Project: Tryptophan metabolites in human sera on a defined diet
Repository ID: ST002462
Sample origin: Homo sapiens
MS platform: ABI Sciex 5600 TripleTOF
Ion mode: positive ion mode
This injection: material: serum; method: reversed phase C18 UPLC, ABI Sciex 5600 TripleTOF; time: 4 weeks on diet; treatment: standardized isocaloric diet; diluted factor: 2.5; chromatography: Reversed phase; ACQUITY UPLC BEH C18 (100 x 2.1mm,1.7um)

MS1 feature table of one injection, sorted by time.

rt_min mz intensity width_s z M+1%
8.13 218.143 7.6e2 7 - -
8.13 385.229 5.1e2 11 - -
8.13 151.089 3.5e2 14 - -
8.13 69.049 2.0e2 55 - -
8.13 181.140 1.8e2 18 - -
8.13 129.081 1.7e2 18 - -
8.13 84.003 1.7e2 55 - -
8.13 59.052 5.5e1 28 - -
8.13 75.049 5.5e1 34 - -
8.17 139.088 6.3e2 9 - -
8.17 163.127 5.3e2 14 - -
8.17 245.165 5.1e2 9 - -
8.17 213.132 4.5e2 14 - -
8.17 93.076 3.2e2 12 - -
8.17 114.101 2.8e2 12 - -
8.17 400.337 2.5e2 14 - -
8.17 157.102 1.9e2 14 - -
8.17 145.967 1.9e2 30 - -
8.17 263.154 1.9e2 30 - -
8.17 261.157 1.8e2 32 - -
8.17 113.043 1.6e2 14 - -
8.17 301.152 1.5e2 18 - -
8.17 218.951 1.3e2 37 - -
8.17 237.174 1.3e2 25 - -
8.17 158.096 1.2e2 32 - -
8.17 291.150 1.2e2 18 - -
8.17 138.991 1.0e2 37 - -
8.17 101.949 1.0e2 37 - -
8.17 102.021 9.8e1 62 - -
8.17 158.131 9.8e1 41 - -
8.17 143.047 9.3e1 30 - -
8.17 104.079 7.4e1 14 - -
8.17 86.067 6.8e1 71 - -
8.17 296.188 6.7e1 18 - -
8.17 132.014 6.7e1 28 - -
8.20 220.153 6.5e2 12 - -
8.20 311.182 5.7e2 14 - -
8.20 152.121 3.8e2 14 - -
8.20 302.230 1.3e2 16 - -
8.20 70.996 1.1e2 64 - -
8.20 136.125 8.5e1 48 - -
8.20 285.201 8.2e1 11 - -
8.20 109.074 6.2e1 76 - -
8.28 281.167 4.1e2 16 - -
8.28 119.096 1.0e2 51 - -
8.28 279.152 9.9e1 23 - -
8.32 171.096 1.0e2 11 - -
8.36 278.202 7.4e2 11 - -
8.36 299.172 6.1e2 11 - -
8.36 266.203 4.1e2 9 - -
8.36 95.093 3.1e2 11 - -
8.36 81.075 2.8e2 18 - -
8.36 93.077 2.8e2 14 - -
8.36 111.126 2.1e2 14 - -
8.36 256.218 1.7e2 23 - -
8.36 305.192 1.1e2 18 - -
8.36 444.369 9.6e1 14 - -
8.36 223.120 8.9e1 41 - -
8.36 200.093 6.6e1 28 - -
8.36 154.982 6.3e1 37 - -
8.40 301.185 1.6e2 18 - -
8.40 183.096 1.2e2 9 - -
8.43 249.137 2.9e2 9 - -
8.47 449.325 7.8e2 14 - -
8.47 217.127 6.0e2 46 - -
8.47 98.969 5.1e2 62 - -
8.47 149.037 4.8e2 21 - -
8.47 100.965 4.7e2 12 - -
8.47 173.095 4.6e2 30 - -
8.47 220.134 4.4e2 23 - -
8.47 236.964 3.9e2 67 - -
8.47 215.150 3.9e2 14 - -
8.47 221.176 3.1e2 18 - -
8.47 369.393 3.1e2 21 - -
8.47 191.126 2.8e2 14 - -
8.47 169.104 2.8e2 18 - -
8.47 209.101 2.4e2 9 - -
8.47 203.073 2.4e2 14 - -
8.47 199.116 2.2e2 39 - -
8.47 145.063 2.2e2 14 - -
8.47 165.107 2.2e2 14 - -
8.47 141.103 2.1e2 14 - -
8.47 413.314 2.0e2 14 - -
8.47 144.114 1.9e2 14 - -
8.47 371.359 1.7e2 14 - -
8.47 207.122 1.7e2 14 - -
8.47 241.131 1.7e2 14 - -
8.47 170.135 1.6e2 14 - -
8.47 167.933 1.6e2 44 - -
8.47 427.339 1.6e2 18 - -
8.47 110.970 1.6e2 16 - -
8.47 110.069 1.6e2 99 - -
8.47 147.129 1.5e2 16 - -
8.47 253.169 1.3e2 18 - -
8.47 99.052 1.3e2 14 - -
8.47 94.073 1.3e2 16 - -
8.47 91.512 1.2e2 14 - -
8.47 99.957 1.2e2 28 - -
8.47 104.017 1.1e2 48 - -
8.47 233.139 7.3e1 21 - -
